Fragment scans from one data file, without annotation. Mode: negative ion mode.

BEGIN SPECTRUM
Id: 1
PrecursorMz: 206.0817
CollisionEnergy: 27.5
(58.0285 39)
(70.0285 14)
(72.0077 7)
(91.0541 11)
(135.0444 2)
(147.0442 38)
(148.0475 2)
(164.0708 100)
(165.0741 6)
(206.0817 27)
END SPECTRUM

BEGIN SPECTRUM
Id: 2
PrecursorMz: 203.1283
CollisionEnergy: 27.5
(57.0333 4)
(59.0125 1)
(65.9973 1)
(71.0125 1)
(71.0489 10)
(72.9916 1)
(83.0488 1)
(85.0649 1)
(97.0647 4)
(99.0803 2)
(107.0239 1)
(109.0395 1)
(121.0396 1)
(127.1118 13)
(134.0355 1)
(137.0962 3)
(139.1117 2)
(155.1069 10)
(157.1226 59)
(158.1261 4)
(159.0441 1)
(176.0454 2)
(185.1168 1)
(201.1126 1)
(203.1283 100)
END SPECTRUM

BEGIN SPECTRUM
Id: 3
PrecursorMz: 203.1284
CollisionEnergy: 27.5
(57.0332 5)
(59.0126 1)
(65.9971 1)
(70.0648 1)
(71.0491 1)
(72.9917 2)
(111.0805 2)
(113.0960 7)
(116.0494 2)
(123.0807 1)
(127.1118 7)
(128.0498 1)
(130.0653 1)
(134.0352 1)
(137.0959 1)
(139.1120 2)
(141.0909 3)
(142.0654 2)
(155.1068 12)
(157.1225 57)
(158.0603 5)
(158.1259 4)
(160.0395 2)
(176.0461 1)
(185.1173 1)
(186.0556 1)
(201.1126 1)
(203.1283 100)
END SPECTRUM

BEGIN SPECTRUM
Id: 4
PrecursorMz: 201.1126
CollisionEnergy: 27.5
(57.0333 8)
(59.0126 17)
(65.0132 1)
(69.0333 1)
(71.0126 1)
(99.9247 1)
(111.0805 6)
(125.0965 1)
(132.0558 2)
(133.0402 1)
(137.0966 3)
(139.1119 100)
(140.1153 7)
(141.9353 1)
(157.1227 2)
(174.0666 2)
(175.0617 1)
(183.1020 29)
(184.1051 2)
(201.1126 86)
END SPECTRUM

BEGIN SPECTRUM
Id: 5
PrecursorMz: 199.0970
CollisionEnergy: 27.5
(59.0124 1)
(83.0491 1)
(137.0963 7)
(155.1069 100)
(156.1103 8)
(199.0970 7)
END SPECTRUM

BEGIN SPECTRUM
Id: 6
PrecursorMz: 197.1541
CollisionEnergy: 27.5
(57.0333 4)
(59.0125 2)
(69.0332 2)
(71.0491 1)
(80.0256 2)
(81.0333 4)
(83.0490 15)
(93.0333 1)
(95.0129 2)
(95.0490 7)
(97.0647 30)
(98.0681 2)
(109.0648 3)
(111.0804 24)
(116.9271 1)
(123.0078 4)
(135.0807 1)
(137.0961 2)
(147.1165 4)
(153.1274 2)
(160.8412 8)
(162.8383 14)
(163.1119 9)
(165.1277 100)
(166.1310 8)
(166.9976 3)
(182.0215 5)
(197.1543 2)
END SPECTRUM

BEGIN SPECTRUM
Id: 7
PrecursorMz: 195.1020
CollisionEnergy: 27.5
(57.0332 22)
(59.0125 100)
(60.0159 2)
(69.0333 1)
(83.0492 1)
(85.0646 1)
(95.0490 2)
(97.0649 3)
(107.0492 1)
(109.0647 8)
(123.0805 20)
(124.0840 1)
(125.0961 5)
(135.0806 7)
(150.0313 1)
(151.1121 5)
(153.0297 3)
(177.1280 1)
(179.1067 1)
(195.1021 8)
END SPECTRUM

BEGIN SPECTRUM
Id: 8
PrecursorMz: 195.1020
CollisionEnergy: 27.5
(57.0332 22)
(59.0125 100)
(60.0159 2)
(69.0333 1)
(83.0492 1)
(85.0646 1)
(95.0490 2)
(97.0649 3)
(107.0492 1)
(109.0647 8)
(123.0805 20)
(124.0840 1)
(125.0961 5)
(135.0806 7)
(150.0313 1)
(151.1121 5)
(153.0297 3)
(177.1280 1)
(179.1067 1)
(195.1021 8)
END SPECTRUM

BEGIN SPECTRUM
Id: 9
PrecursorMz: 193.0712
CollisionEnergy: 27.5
(55.0175 12)
(57.0331 9)
(59.0125 37)
(69.0333 30)
(71.0126 63)
(72.9919 9)
(73.0282 71)
(81.0334 8)
(83.0127 27)
(85.0283 83)
(85.9997 9)
(87.0075 58)
(95.0126 16)
(97.0283 37)
(99.0076 68)
(101.0233 85)
(111.0077 9)
(112.0157 7)
(113.0235 18)
(123.0078 8)
(125.0235 27)
(140.0105 8)
(141.0187 25)
(142.0257 8)
(155.0344 15)
(161.0447 100)
(178.0266 7)
(193.0712 43)
END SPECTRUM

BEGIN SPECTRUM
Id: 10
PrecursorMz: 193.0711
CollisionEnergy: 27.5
(55.0177 7)
(57.0333 7)
(59.0125 32)
(69.0333 18)
(71.0126 53)
(72.9919 6)
(73.0282 53)
(81.0334 6)
(83.0125 20)
(85.0283 64)
(85.9996 9)
(87.0075 52)
(89.0232 5)
(95.0127 12)
(97.0283 30)
(99.0076 54)
(101.0233 78)
(111.0079 4)
(113.0234 15)
(123.0078 5)
(125.0234 29)
(134.0363 4)
(140.0104 6)
(141.0185 21)
(155.0344 15)
(161.0447 100)
(162.0480 5)
(193.0710 41)
END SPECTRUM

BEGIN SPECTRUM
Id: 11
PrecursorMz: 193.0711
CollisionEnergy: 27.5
(55.0176 6)
(57.0332 4)
(58.0046 4)
(59.0125 29)
(69.0332 16)
(71.0126 46)
(72.9919 7)
(73.0282 50)
(81.0332 6)
(83.0126 18)
(85.0282 60)
(85.9998 7)
(87.0076 40)
(95.0126 9)
(97.0283 24)
(99.0076 40)
(101.0233 68)
(111.0078 7)
(113.0233 13)
(123.0078 5)
(125.0234 23)
(140.0107 5)
(141.0184 21)
(155.0341 14)
(161.0447 100)
(162.0480 6)
(175.0610 7)
(193.0713 56)
END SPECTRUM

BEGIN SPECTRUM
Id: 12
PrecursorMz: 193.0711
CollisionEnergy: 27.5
(55.0176 16)
(57.0333 14)
(58.0047 7)
(59.0125 58)
(69.0333 34)
(71.0126 93)
(72.9917 11)
(73.0282 85)
(81.0334 6)
(83.0126 35)
(85.0283 100)
(85.9996 18)
(87.0076 73)
(89.0231 6)
(95.0127 20)
(97.0283 44)
(99.0076 79)
(101.0233 95)
(111.0080 10)
(112.0154 7)
(113.0235 19)
(123.0077 9)
(125.0234 31)
(140.0106 13)
(141.0182 20)
(155.0339 15)
(161.0447 82)
(193.0708 33)
END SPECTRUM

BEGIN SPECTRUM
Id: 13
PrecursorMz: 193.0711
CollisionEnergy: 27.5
(55.0175 11)
(57.0332 8)
(59.0125 51)
(69.0334 22)
(71.0126 82)
(72.9919 11)
(73.0282 89)
(81.0333 7)
(83.0126 31)
(85.0282 88)
(85.9996 14)
(87.0076 66)
(95.0127 24)
(97.0283 39)
(99.0076 77)
(101.0232 97)
(111.0076 9)
(113.0236 21)
(117.0187 5)
(123.0080 12)
(125.0235 36)
(134.0363 8)
(140.0104 8)
(141.0181 25)
(155.0342 22)
(161.0446 100)
(175.0597 7)
(193.0711 51)
END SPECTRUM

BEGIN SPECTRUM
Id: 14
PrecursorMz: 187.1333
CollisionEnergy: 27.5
(97.0647 1)
(125.0962 7)
(139.1120 4)
(141.1275 100)
(142.1309 7)
(169.1225 3)
(185.1175 1)
(187.1332 60)
END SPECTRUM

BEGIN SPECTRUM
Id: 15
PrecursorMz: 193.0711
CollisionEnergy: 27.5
(55.0175 10)
(57.0331 11)
(59.0125 44)
(69.0332 34)
(71.0126 73)
(72.9917 14)
(73.0282 69)
(81.0333 7)
(83.0126 26)
(85.0283 84)
(85.9996 16)
(87.0075 64)
(89.0231 6)
(95.0127 15)
(97.0284 36)
(99.0076 77)
(101.0233 86)
(111.0073 9)
(113.0234 17)
(117.0185 5)
(123.0075 10)
(125.0232 29)
(140.0104 7)
(141.0184 29)
(155.0345 14)
(161.0446 100)
(175.0605 5)
(193.0710 48)
END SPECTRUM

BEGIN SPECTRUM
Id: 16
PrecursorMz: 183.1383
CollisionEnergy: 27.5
(69.3418 2)
(79.0541 1)
(183.1384 100)
END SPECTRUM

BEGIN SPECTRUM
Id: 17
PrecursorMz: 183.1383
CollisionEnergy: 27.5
(183.1383 100)
END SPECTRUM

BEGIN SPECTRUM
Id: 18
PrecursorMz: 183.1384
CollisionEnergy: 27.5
(183.0292 1)
(183.1384 100)
END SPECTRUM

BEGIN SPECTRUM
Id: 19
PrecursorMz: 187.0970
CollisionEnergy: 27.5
(57.0333 4)
(97.0647 15)
(123.0806 7)
(125.0962 100)
(126.0995 7)
(143.1069 2)
(169.0862 2)
(187.0969 32)
END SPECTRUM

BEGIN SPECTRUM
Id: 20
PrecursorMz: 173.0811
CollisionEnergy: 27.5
(57.0332 4)
(58.0285 5)
(59.0125 100)
(67.0176 19)
(69.0332 6)
(71.0126 28)
(72.9919 3)
(73.0282 4)
(83.0126 3)
(83.0490 3)
(85.0284 3)
(87.0076 3)
(93.0334 63)
(94.0368 3)
(99.0076 9)
(100.0755 6)
(109.0648 2)
(111.0077 6)
(111.0441 10)
(111.0804 7)
(112.9868 3)
(113.0596 13)
(115.0026 3)
(124.9871 7)
(128.0708 11)
(131.0816 10)
(142.9978 12)
(173.0813 36)
END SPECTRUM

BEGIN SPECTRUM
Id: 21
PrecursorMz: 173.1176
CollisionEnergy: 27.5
(57.0333 1)
(59.0125 3)
(60.9918 1)
(65.0132 2)
(65.9971 1)
(67.0176 9)
(69.0332 1)
(71.0125 2)
(73.0283 1)
(83.0489 1)
(89.0132 1)
(91.0287 1)
(93.0334 30)
(94.0367 2)
(98.0234 1)
(99.0075 1)
(105.0450 1)
(111.0076 1)
(111.0440 3)
(111.0804 1)
(114.0185 1)
(119.0240 2)
(127.1119 14)
(128.1154 1)
(146.0353 2)
(155.1073 3)
(171.1022 1)
(173.1175 100)
END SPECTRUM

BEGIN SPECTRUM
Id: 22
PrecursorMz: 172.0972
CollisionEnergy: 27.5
(57.0331 2)
(58.0284 3)
(59.0125 5)
(60.9916 3)
(65.0131 2)
(65.9971 1)
(67.0176 21)
(69.0332 5)
(71.0125 7)
(73.0280 2)
(81.0332 3)
(83.0490 3)
(93.0334 78)
(99.0076 3)
(111.0077 2)
(111.0440 7)
(111.0807 6)
(119.0238 2)
(128.1070 4)
(130.0396 1)
(130.0863 100)
(131.0900 6)
(144.0443 3)
(145.0284 2)
(145.0393 2)
(146.0349 3)
(155.0346 2)
(172.0962 9)
END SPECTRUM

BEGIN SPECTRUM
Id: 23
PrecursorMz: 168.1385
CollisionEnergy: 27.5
(58.0285 100)
(59.0319 2)
(69.0332 1)
(97.0285 1)
(125.0234 17)
(168.1383 5)
END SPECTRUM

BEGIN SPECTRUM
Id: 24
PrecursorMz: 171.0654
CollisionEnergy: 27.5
(59.0125 8)
(65.0131 5)
(65.9972 1)
(71.0126 2)
(72.9919 1)
(81.0334 1)
(81.0445 2)
(83.0489 1)
(89.0134 3)
(105.0444 2)
(106.0399 2)
(109.0279 1)
(109.0647 12)
(115.9198 1)
(116.0240 1)
(125.0963 1)
(127.0754 100)
(127.1117 3)
(128.0787 7)
(130.0401 3)
(130.0863 16)
(144.0192 2)
(144.0452 1)
(144.0557 3)
(145.0396 1)
(145.0505 2)
(153.0907 1)
(171.0669 10)
END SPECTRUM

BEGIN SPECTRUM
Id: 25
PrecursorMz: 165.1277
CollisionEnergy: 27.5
(57.0333 10)
(59.0124 2)
(67.0175 2)
(71.0125 3)
(72.9918 3)
(77.0385 6)
(80.0254 4)
(81.0332 9)
(83.0490 17)
(92.9971 3)
(93.0333 6)
(95.0491 12)
(97.0647 22)
(107.0492 2)
(109.0285 3)
(109.0647 4)
(111.0804 24)
(119.0490 3)
(121.0285 100)
(121.0649 3)
(122.0306 5)
(137.0234 10)
(147.0439 6)
(149.0089 10)
(150.0315 6)
(151.0026 4)
(163.1121 7)
(165.1276 42)
END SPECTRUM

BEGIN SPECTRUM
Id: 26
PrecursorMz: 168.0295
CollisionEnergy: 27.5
(69.0333 1)
(95.0127 5)
(110.0236 1)
(123.0078 22)
(125.0235 3)
(153.0059 100)
(154.0096 5)
(168.0294 10)
END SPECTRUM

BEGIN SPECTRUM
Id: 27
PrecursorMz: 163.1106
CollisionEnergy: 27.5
(52.9352 1)
(53.9413 1)
(91.0176 2)
(93.0333 1)
(119.0124 1)
(119.0492 19)
(120.0527 2)
(147.0798 1)
(163.1120 100)
END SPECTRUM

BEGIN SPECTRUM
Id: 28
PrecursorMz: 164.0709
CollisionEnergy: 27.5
(72.0078 44)
(91.0542 1)
(119.0491 1)
(120.0528 1)
(121.0284 2)
(147.0442 100)
(148.0475 9)
(150.0311 1)
(164.0709 38)
END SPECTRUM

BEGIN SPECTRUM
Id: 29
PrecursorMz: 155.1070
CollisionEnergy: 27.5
(55.0175 4)
(57.0334 1)
(58.0284 2)
(59.0125 2)
(65.0131 2)
(72.9914 1)
(83.0126 3)
(83.0491 2)
(84.0082 2)
(84.0442 3)
(86.0229 1)
(93.0335 3)
(96.0079 3)
(101.0132 2)
(109.0284 1)
(111.0077 1)
(111.0441 2)
(111.0806 1)
(112.0395 1)
(113.0348 2)
(114.0553 3)
(115.0289 1)
(123.0088 1)
(127.0030 2)
(128.0250 1)
(129.0450 3)
(140.0108 3)
(155.1069 100)
END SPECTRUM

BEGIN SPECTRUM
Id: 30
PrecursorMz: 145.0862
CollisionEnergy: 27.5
(64.0179 2)
(65.0132 4)
(65.9971 2)
(71.0126 1)
(77.0133 3)
(81.0447 1)
(83.0491 2)
(91.0290 2)
(97.0648 3)
(99.0804 100)
(100.0836 7)
(101.0597 2)
(105.0323 1)
(105.0446 2)
(116.0244 1)
(118.0290 2)
(118.0400 11)
(119.0240 5)
(127.0755 1)
(143.0705 1)
(145.0861 26)
END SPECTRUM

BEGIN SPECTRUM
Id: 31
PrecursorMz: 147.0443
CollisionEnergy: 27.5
(59.0125 22)
(64.0179 26)
(65.0132 100)
(65.9973 40)
(67.0289 26)
(68.0128 10)
(71.0125 15)
(72.9919 27)
(75.0076 23)
(75.0228 18)
(77.0133 10)
(79.0291 17)
(82.0285 10)
(85.0284 16)
(87.0078 10)
(90.0085 15)
(91.0289 32)
(101.0384 9)
(105.0447 33)
(106.0398 69)
(117.0340 9)
(118.0401 15)
(119.0244 20)
(119.0493 44)
(120.0192 27)
(120.0555 22)
(121.0396 51)
(147.0442 80)
END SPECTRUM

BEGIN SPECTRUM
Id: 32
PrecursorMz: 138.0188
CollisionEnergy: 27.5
(55.0176 1)
(67.0175 2)
(83.0127 1)
(94.0287 1)
(94.0367 2)
(95.0126 1)
(108.0206 99)
(109.0238 7)
(111.0078 9)
(138.0187 100)
END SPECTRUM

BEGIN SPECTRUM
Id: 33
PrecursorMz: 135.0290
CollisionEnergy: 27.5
(59.0125 9)
(69.9642 2)
(71.0126 6)
(72.9918 17)
(75.0075 100)
(76.0109 1)
(87.0075 2)
(89.0232 5)
(107.0491 1)
(117.0186 2)
(135.0290 14)
END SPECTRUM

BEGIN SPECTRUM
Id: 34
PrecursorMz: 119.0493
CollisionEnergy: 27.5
(50.0023 4)
(59.0125 1)
(64.0178 1)
(65.0132 6)
(65.9972 10)
(66.9208 1)
(68.0129 3)
(77.0132 3)
(91.0290 6)
(91.0541 2)
(92.0132 5)
(92.0246 1)
(93.0083 2)
(93.0333 8)
(101.9225 1)
(104.0254 1)
(117.0333 1)
(119.0492 100)
END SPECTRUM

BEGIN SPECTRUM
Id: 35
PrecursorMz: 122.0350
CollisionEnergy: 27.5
(51.0226 1)
(52.0178 1)
(53.0018 1)
(58.0285 3)
(64.0181 2)
(65.0132 12)
(65.9972 2)
(66.0085 1)
(66.0337 8)
(67.0176 3)
(67.0288 4)
(68.0129 3)
(68.9970 6)
(77.0133 1)
(79.0289 26)
(80.0128 1)
(80.0254 3)
(81.0446 19)
(82.0161 10)
(82.0286 4)
(92.0243 2)
(94.0287 52)
(95.0127 100)
(96.0078 2)
(96.0444 2)
(108.0202 2)
(122.0345 37)
END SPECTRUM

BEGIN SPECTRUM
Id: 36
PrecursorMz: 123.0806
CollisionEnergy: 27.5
(57.0333 2)
(58.0285 4)
(65.0132 18)
(65.9972 4)
(66.0085 2)
(66.0336 3)
(67.0175 6)
(67.0287 2)
(68.0128 5)
(68.9970 6)
(79.0290 9)
(80.0323 2)
(81.0334 5)
(81.0446 17)
(82.0287 11)
(82.0397 10)
(94.0286 7)
(95.0127 100)
(95.0491 2)
(96.0079 3)
(96.0160 5)
(96.0442 5)
(97.0032 2)
(107.0491 53)
(108.0203 2)
(108.0525 4)
(121.0650 7)
(123.0806 42)
END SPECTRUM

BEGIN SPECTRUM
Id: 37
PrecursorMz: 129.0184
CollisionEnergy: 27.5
(55.0175 9)
(57.0332 27)
(58.0284 8)
(59.0124 5)
(65.9433 3)
(67.0176 48)
(68.9968 10)
(71.0126 10)
(73.0283 5)
(83.0126 5)
(85.0283 100)
(87.0077 4)
(88.0391 36)
(101.0231 9)
(129.0186 19)
END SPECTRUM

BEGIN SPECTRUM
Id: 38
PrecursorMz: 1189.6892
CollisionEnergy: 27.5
(85.0282 6)
(87.0075 3)
(87.0438 1)
(89.0231 1)
(95.0127 1)
(99.0076 4)
(101.0233 2)
(113.0234 4)
(115.0391 1)
(131.0340 5)
(143.0340 3)
(205.0712 2)
(439.3590 2)
(509.3998 2)
(895.5061 100)
(896.5095 14)
END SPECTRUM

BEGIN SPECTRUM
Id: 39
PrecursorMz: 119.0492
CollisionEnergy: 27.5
(50.0022 3)
(59.0124 1)
(64.0181 1)
(65.0132 5)
(65.0162 1)
(65.9973 5)
(68.0130 1)
(77.0134 1)
(80.8938 1)
(91.0290 3)
(91.0540 1)
(92.0130 3)
(93.0083 2)
(93.0333 6)
(117.0335 1)
(119.0491 100)
END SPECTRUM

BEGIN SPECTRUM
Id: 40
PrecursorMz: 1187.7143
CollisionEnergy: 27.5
(83.0126 3)
(85.0282 10)
(89.0232 2)
(95.0126 2)
(99.0077 2)
(101.0232 8)
(113.0233 12)
(143.0340 1)
(159.0287 1)
(161.0446 3)
(197.1542 1)
(213.1854 3)
(299.2594 2)
(345.3008 8)
(489.3433 100)
(490.3468 7)
(507.3537 38)
(508.3588 3)
(549.3644 61)
(550.3679 4)
END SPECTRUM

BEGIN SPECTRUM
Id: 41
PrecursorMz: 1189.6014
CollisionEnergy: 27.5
(83.0126 1)
(85.0282 7)
(85.9996 1)
(87.0075 4)
(87.0439 1)
(89.0232 2)
(95.0127 1)
(96.9588 1)
(99.0076 6)
(101.0232 6)
(103.0389 1)
(113.0233 5)
(115.0386 1)
(119.0339 1)
(131.0340 5)
(143.0341 2)
(157.0131 1)
(163.0605 1)
(205.0714 1)
(313.0354 1)
(571.4012 1)
(893.4933 1)
(1171.5945 1)
(1189.6006 100)
END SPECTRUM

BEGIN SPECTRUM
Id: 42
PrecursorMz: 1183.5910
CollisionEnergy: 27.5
(83.0127 1)
(85.0282 7)
(85.9998 1)
(87.0075 4)
(87.0440 1)
(89.0232 1)
(95.0126 1)
(97.0283 3)
(99.0076 7)
(101.0233 3)
(103.0387 1)
(113.0233 5)
(115.0391 1)
(125.0234 9)
(131.0340 4)
(143.0340 3)
(145.0497 1)
(161.0449 1)
(163.0604 1)
(205.0712 2)
(287.0774 1)
(439.3609 1)
(465.3740 1)
(887.4753 1)
(921.5178 1)
(1165.5819 1)
(1183.5902 100)
END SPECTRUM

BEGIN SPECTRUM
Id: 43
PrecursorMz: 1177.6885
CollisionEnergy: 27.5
(85.0282 8)
(99.0077 1)
(113.0233 8)
(157.0131 1)
(439.3234 1)
(469.3321 1)
(471.3492 8)
(472.3512 1)
(571.3646 2)
(647.3798 100)
(648.3837 14)
(649.3860 2)
END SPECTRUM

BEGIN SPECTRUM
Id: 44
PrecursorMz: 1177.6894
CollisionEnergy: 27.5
(85.0282 9)
(87.0075 1)
(95.0127 1)
(99.0077 1)
(113.0234 8)
(116.0106 1)
(157.0137 1)
(451.3203 1)
(453.3376 3)
(471.3482 2)
(553.3551 1)
(646.3688 1)
(647.3797 100)
(648.3830 10)
END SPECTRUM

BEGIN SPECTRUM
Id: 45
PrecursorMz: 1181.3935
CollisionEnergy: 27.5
(151.0029 9)
(178.9975 3)
(199.0397 6)
(227.0342 8)
(242.0221 9)
(243.0296 26)
(255.0297 17)
(257.0458 5)
(270.0172 12)
(271.0248 40)
(272.0305 3)
(284.0317 3)
(285.0406 13)
(286.0479 3)
(299.0198 65)
(300.0273 24)
(313.0356 23)
(314.0432 89)
(315.0508 42)
(555.1404 7)
(769.2203 54)
(770.2220 6)
(957.3425 3)
(959.3160 5)
(1019.3412 100)
(1020.3427 17)
(1061.3395 3)
(1181.3962 20)
END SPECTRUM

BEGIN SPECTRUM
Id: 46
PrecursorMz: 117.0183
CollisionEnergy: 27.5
(72.0077 1)
(73.0282 100)
(74.0232 1)
(74.0315 3)
(99.0076 8)
(99.9246 2)
(117.0184 10)
END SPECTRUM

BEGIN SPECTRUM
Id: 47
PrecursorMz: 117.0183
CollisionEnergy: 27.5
(73.0282 100)
(74.0316 4)
(99.0076 9)
(117.0183 11)
END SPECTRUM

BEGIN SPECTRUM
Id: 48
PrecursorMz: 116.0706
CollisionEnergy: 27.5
(59.0125 2)
(70.9785 2)
(71.0125 1)
(72.0159 1)
(73.0282 100)
(99.0076 7)
(99.9246 15)
(116.0706 51)
END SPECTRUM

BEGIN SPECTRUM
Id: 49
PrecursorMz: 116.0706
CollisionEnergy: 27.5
(59.0125 2)
(70.9785 2)
(71.0125 1)
(72.0159 1)
(73.0282 100)
(99.0076 7)
(99.9246 15)
(116.0706 51)
END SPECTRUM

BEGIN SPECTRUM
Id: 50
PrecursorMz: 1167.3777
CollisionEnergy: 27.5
(107.0128 2)
(151.0027 6)
(171.0441 1)
(178.9978 3)
(199.0393 5)
(215.0345 2)
(227.0346 6)
(243.0295 8)
(255.0296 14)
(271.0247 77)
(272.0293 4)
(283.0244 2)
(284.0324 4)
(285.0392 2)
(299.0196 100)
(300.0271 53)
(301.0347 18)
(462.0803 17)
(463.0858 2)
(739.2138 2)
(755.2040 11)
(917.2573 14)
(918.2646 1)
(1005.3245 25)
(1006.3215 3)
(1107.3590 1)
(1149.3645 2)
(1167.3770 65)
END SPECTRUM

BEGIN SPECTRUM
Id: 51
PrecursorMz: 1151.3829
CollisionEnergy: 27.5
(107.0129 2)
(151.0027 5)
(169.0133 2)
(178.9976 2)
(183.0441 2)
(211.0391 3)
(227.0345 28)
(228.0387 2)
(229.0497 3)
(255.0298 74)
(256.0353 7)
(257.0460 3)
(283.0249 28)
(284.0327 100)
(285.0399 39)
(286.0444 2)
(327.0508 2)
(446.0854 2)
(739.2095 26)
(740.2111 2)
(885.2481 5)
(927.3253 2)
(929.3111 4)
(971.3284 2)
(989.3298 72)
(989.8007 3)
(990.3326 10)
(1151.3813 19)
END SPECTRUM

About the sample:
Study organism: Sesbania cannabina
Mass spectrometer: Q Exactive
Data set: Reference metabolome of Sesbania cannabina, several tissues, redundant spectra removed
